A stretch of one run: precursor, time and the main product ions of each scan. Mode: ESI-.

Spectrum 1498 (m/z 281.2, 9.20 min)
281.2   2 | 281.2   100

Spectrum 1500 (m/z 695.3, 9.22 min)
126.9   6 | 695.3   100

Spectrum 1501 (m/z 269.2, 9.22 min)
165.1   11 | 269.2   100

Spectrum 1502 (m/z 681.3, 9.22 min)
126.9   75 | 172.8   14 | 681.3   100

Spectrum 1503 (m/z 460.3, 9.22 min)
443.3   100

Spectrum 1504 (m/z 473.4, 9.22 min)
281.2   11 | 473.4   100

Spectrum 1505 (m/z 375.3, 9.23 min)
281.2   100

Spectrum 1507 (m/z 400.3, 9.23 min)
227.2   100 | 258.2   88 | 334.3   80

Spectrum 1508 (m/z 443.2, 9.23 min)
113.0   69 | 281.2   100

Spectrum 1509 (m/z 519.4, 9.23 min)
126.9   12 | 401.6   12 | 460.4   20 | 467.2   14 | 473.4   100 | 474.4   12

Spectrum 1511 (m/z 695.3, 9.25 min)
126.9   1 | 191.4   1 | 256.1   1 | 297.1   1 | 412.8   1 | 447.1   1 | 689.0   1 | 695.2   2 | 695.3   100

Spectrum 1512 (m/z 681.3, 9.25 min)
126.9   15 | 218.8   3 | 281.2   5 | 447.1   5 | 533.3   4 | 653.3   9 | 681.3   100

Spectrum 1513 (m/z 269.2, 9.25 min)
269.2   100

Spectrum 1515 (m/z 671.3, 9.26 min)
126.9   57 | 671.3   100

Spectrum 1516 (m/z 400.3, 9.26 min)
226.2   100 | 238.2   98 | 258.2   96

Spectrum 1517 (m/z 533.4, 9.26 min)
126.9   46 | 473.4   100 | 474.4   47 | 475.4   10 | 533.4   12

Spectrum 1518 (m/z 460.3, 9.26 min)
352.3   100

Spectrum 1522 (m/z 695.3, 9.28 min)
126.9   4 | 241.2   1 | 380.0   1 | 447.1   1 | 693.2   1 | 695.3   100 | 695.4   1 | 695.6   1

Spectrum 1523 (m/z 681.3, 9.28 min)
126.9   51 | 351.3   9 | 653.3   6 | 681.3   100

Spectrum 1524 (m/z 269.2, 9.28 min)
269.2   100

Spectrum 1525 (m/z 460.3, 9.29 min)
271.2   53 | 460.4   100

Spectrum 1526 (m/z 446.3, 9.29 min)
113.0   100

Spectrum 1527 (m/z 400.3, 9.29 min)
199.2   25 | 226.2   100 | 334.3   25

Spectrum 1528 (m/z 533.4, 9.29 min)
126.9   27 | 473.4   100 | 474.4   34 | 475.4   6

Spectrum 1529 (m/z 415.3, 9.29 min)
126.9   100

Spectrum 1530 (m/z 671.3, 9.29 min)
126.9   28 | 282.3   56 | 671.3   100

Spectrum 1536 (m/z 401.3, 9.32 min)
210.2   72 | 226.2   100

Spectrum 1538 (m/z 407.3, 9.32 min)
355.9   8 | 389.3   100 | 390.3   47 | 407.3   28

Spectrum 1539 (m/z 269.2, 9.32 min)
269.2   100

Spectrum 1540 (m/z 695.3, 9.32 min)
126.9   11 | 635.3   4 | 695.3   100

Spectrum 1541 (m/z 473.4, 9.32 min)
473.4   100

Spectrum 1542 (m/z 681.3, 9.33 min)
126.9   69 | 172.9   15 | 312.3   10 | 447.1   12 | 681.3   100

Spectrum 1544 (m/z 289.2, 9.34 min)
236.9   3 | 247.2   32 | 248.2   6 | 248.2   11 | 289.2   100 | 289.2   3

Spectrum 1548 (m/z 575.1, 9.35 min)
369.3   100

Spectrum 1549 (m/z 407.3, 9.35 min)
278.1   13 | 388.3   9 | 389.3   100 | 390.3   27 | 407.3   30

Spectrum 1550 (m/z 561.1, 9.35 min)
173.1   51 | 255.2   100 | 501.4   53

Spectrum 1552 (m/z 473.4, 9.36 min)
219.1   33 | 457.4   36 | 473.4   100

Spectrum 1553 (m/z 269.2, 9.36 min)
269.2   100

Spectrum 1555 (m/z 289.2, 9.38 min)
236.9   4 | 247.2   37 | 289.2   100

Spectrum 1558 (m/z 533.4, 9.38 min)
126.9   15 | 236.1   4 | 473.4   100 | 474.4   36 | 475.4   11

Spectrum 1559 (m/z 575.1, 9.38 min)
126.9   94 | 261.0   100 | 365.2   92

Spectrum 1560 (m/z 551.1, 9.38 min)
218.8   46 | 533.3   100

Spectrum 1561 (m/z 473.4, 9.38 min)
219.1   25 | 473.2   16 | 473.4   100

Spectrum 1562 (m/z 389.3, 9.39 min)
329.3   100

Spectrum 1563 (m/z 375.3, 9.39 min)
281.2   100

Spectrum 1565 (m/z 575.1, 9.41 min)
126.9   100 | 138.9   61 | 249.2   77 | 269.2   65

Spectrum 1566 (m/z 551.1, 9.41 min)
141.0   90 | 297.2   76 | 533.4   100 | 535.4   81

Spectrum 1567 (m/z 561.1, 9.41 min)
109.0   52 | 126.9   100

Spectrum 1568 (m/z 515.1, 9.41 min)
126.9   100

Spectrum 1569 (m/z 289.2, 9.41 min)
234.9   7 | 247.2   30 | 289.2   100

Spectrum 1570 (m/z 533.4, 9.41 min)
126.9   24 | 192.1   4 | 473.3   4 | 473.4   100 | 474.4   32 | 475.4   13 | 533.3   5 | 533.4   5

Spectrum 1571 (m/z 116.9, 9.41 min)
116.9   100

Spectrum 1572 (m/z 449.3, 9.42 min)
363.2   100 | 364.2   20 | 365.2   18 | 381.2   22 | 433.3   62 | 434.3   19

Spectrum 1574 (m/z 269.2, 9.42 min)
269.2   100

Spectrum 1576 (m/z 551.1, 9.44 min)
533.4   100 | 533.4   95

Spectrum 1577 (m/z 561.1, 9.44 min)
126.9   100

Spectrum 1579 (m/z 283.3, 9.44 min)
282.2   35 | 282.3   35 | 283.3   100

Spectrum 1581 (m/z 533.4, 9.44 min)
126.9   30 | 192.1   6 | 473.4   100 | 474.4   28 | 475.4   6 | 533.4   7

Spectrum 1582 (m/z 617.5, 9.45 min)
126.9   33 | 363.2   100 | 531.4   38 | 532.4   22 | 601.5   62 | 602.5   31 | 617.5   37

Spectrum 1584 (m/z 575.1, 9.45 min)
126.9   100 | 269.2   76 | 573.3   68

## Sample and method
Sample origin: Asparagopsis taxiformis
Acquired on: Bruker timsTOF
Preparation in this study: Freeze-dried biomass extracted with DCM:MeOH 2:1, fractionated by VLC (B', D', F', H', I'); Kinetex C18 reversed phase, water/acetonitrile with formic acid gradient, timsTOF Pro 2, negative ESI, DDA.
This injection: material: gametophyte thalli; sampling year: 2023; time: Winter; month: 2
Project: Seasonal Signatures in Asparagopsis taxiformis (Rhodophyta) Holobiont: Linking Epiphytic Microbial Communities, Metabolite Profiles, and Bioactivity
